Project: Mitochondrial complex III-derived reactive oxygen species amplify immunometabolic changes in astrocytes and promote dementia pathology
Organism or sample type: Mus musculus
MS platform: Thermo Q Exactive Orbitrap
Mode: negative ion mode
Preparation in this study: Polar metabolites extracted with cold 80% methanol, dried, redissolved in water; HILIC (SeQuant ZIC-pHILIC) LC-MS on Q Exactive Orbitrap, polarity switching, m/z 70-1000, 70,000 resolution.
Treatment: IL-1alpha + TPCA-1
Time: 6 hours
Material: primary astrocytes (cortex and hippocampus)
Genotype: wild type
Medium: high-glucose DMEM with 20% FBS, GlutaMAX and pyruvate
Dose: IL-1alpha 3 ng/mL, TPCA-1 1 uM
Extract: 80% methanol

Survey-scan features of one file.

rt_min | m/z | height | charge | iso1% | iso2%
16.27 | 375.066 | 9.9e4 | - | - | -
16.27 | 467.175 | 9.4e4 | - | - | -
16.27 | 619.304 | 7.2e4 | 1 | 29 | -
16.27 | 521.327 | 6.3e4 | - | - | -
16.27 | 489.001 | 4.7e4 | - | - | -
16.27 | 451.201 | 4.1e4 | - | - | -
16.27 | 383.193 | 4.1e4 | - | - | -
16.27 | 641.146 | 3.4e4 | - | - | -
16.27 | 429.206 | 3.3e4 | - | - | -
16.27 | 511.209 | 2.6e4 | - | - | -
16.29 | 315.116 | 1.2e5 | 1 | 21 | -
16.29 | 156.078 | 1.0e5 | - | - | -
16.29 | 543.169 | 9.0e4 | - | - | -
16.29 | 337.110 | 8.5e4 | - | - | -
16.29 | 397.119 | 5.0e4 | - | - | -
16.29 | 135.031 | 3.3e4 | - | - | -
16.29 | 663.126 | 2.8e4 | - | - | -
16.33 | 235.953 | 2.0e5 | - | - | -
16.33 | 210.931 | 1.7e5 | - | - | -
16.33 | 232.979 | 9.4e4 | - | - | -
16.33 | 286.912 | 5.8e4 | - | - | -
16.33 | 173.957 | 5.7e4 | - | - | -
16.33 | 313.931 | 5.2e4 | - | - | -
16.33 | 239.140 | 4.0e4 | - | - | -
16.33 | 487.014 | 3.2e4 | - | - | -
16.33 | 174.988 | 2.9e4 | - | - | -
16.36 | 232.924 | 3.2e4 | - | - | -
16.36 | 288.909 | 2.7e4 | - | - | -
16.38 | 413.022 | 7.2e4 | - | - | -
16.38 | 154.947 | 5.0e4 | - | - | -
16.38 | 174.954 | 4.0e4 | - | - | -
16.38 | 121.041 | 3.1e4 | - | - | -
16.40 | 473.030 | 3.0e4 | - | - | -
16.40 | 294.067 | 2.8e4 | - | - | -
16.42 | 129.030 | 5.3e4 | - | - | -
16.42 | 135.031 | 3.5e4 | - | - | -
16.50 | 173.098 | 2.7e4 | - | - | -
16.57 | 215.033 | 6.6e4 | - | - | -
16.57 | 124.007 | 4.3e4 | - | - | -
16.59 | 187.120 | 1.1e5 | - | - | -
16.59 | 312.891 | 6.4e4 | - | - | -
16.59 | 330.901 | 6.1e4 | - | - | -
16.59 | 253.924 | 2.8e4 | - | - | -
16.65 | 121.041 | 2.7e4 | - | - | -
16.65 | 286.057 | 2.6e4 | - | - | -
16.68 | 304.067 | 3.5e4 | - | - | -
16.70 | 434.864 | 3.2e4 | - | - | -
16.72 | 412.882 | 3.1e4 | - | - | -
16.74 | 135.031 | 3.9e4 | - | - | -
16.74 | 196.061 | 2.7e4 | - | - | -
16.76 | 121.039 | 3.0e4 | - | - | -
16.76 | 158.910 | 2.9e4 | - | - | -
16.78 | 263.035 | 8.3e4 | - | - | -
16.78 | 316.889 | 6.2e4 | - | - | -
16.78 | 143.916 | 3.0e4 | - | - | -
16.78 | 280.909 | 2.8e4 | - | - | -
16.81 | 117.929 | 2.9e5 | - | - | -
16.81 | 270.102 | 9.6e4 | - | - | -
16.81 | 178.044 | 3.0e4 | - | - | -
16.83 | 136.892 | 1.5e5 | - | - | -
16.83 | 440.021 | 1.2e5 | - | - | -
16.83 | 132.900 | 2.7e4 | - | - | -
16.85 | 342.044 | 2.4e5 | 1 | 17 | -
16.85 | 240.051 | 1.8e5 | 1 | 10 | -
16.85 | 114.934 | 1.1e5 | - | - | -
16.85 | 121.031 | 7.8e4 | - | - | -
16.85 | 424.035 | 6.9e4 | 1 | 30 | -
16.85 | 216.853 | 4.5e4 | - | - | -
16.85 | 537.998 | 2.6e4 | - | - | -
16.85 | 358.018 | 2.5e4 | - | - | -
16.85 | 80.017 | 2.5e4 | - | - | -
16.85 | 559.980 | 2.5e4 | - | - | -
16.87 | 419.987 | 2.2e5 | 1 | 23 | -
16.87 | 418.039 | 9.9e4 | - | - | -
16.87 | 434.851 | 6.5e4 | - | - | -
16.87 | 462.004 | 4.8e4 | - | - | -
16.87 | 440.008 | 4.2e4 | - | - | -
16.87 | 461.989 | 3.5e4 | - | - | -
16.87 | 356.861 | 3.3e4 | - | - | -
16.87 | 155.071 | 2.7e4 | - | - | -
16.87 | 216.051 | 2.7e4 | - | - | -
16.89 | 320.042 | 4.4e4 | - | - | -
16.89 | 402.052 | 3.7e4 | - | - | -
16.89 | 204.938 | 3.6e4 | - | - | -
16.89 | 178.884 | 3.3e4 | - | - | -
16.89 | 194.896 | 2.5e4 | - | - | -
16.91 | 202.943 | 6.4e4 | - | - | -
16.91 | 135.895 | 5.2e4 | - | - | -
16.91 | 364.026 | 3.1e4 | - | - | -
16.94 | 118.927 | 7.9e4 | - | - | -
16.94 | 299.002 | 4.0e4 | - | - | -
16.96 | 229.954 | 5.3e4 | - | - | -
16.96 | 432.862 | 4.8e4 | - | - | -
16.96 | 180.017 | 4.0e4 | - | - | -
16.96 | 435.045 | 3.8e4 | - | - | -
16.98 | 178.960 | 8.1e4 | - | - | -
16.98 | 156.925 | 2.5e4 | - | - | -
17.00 | 412.869 | 5.4e4 | - | - | -
17.00 | 272.992 | 2.7e4 | - | - | -
17.02 | 274.872 | 1.6e5 | - | - | -
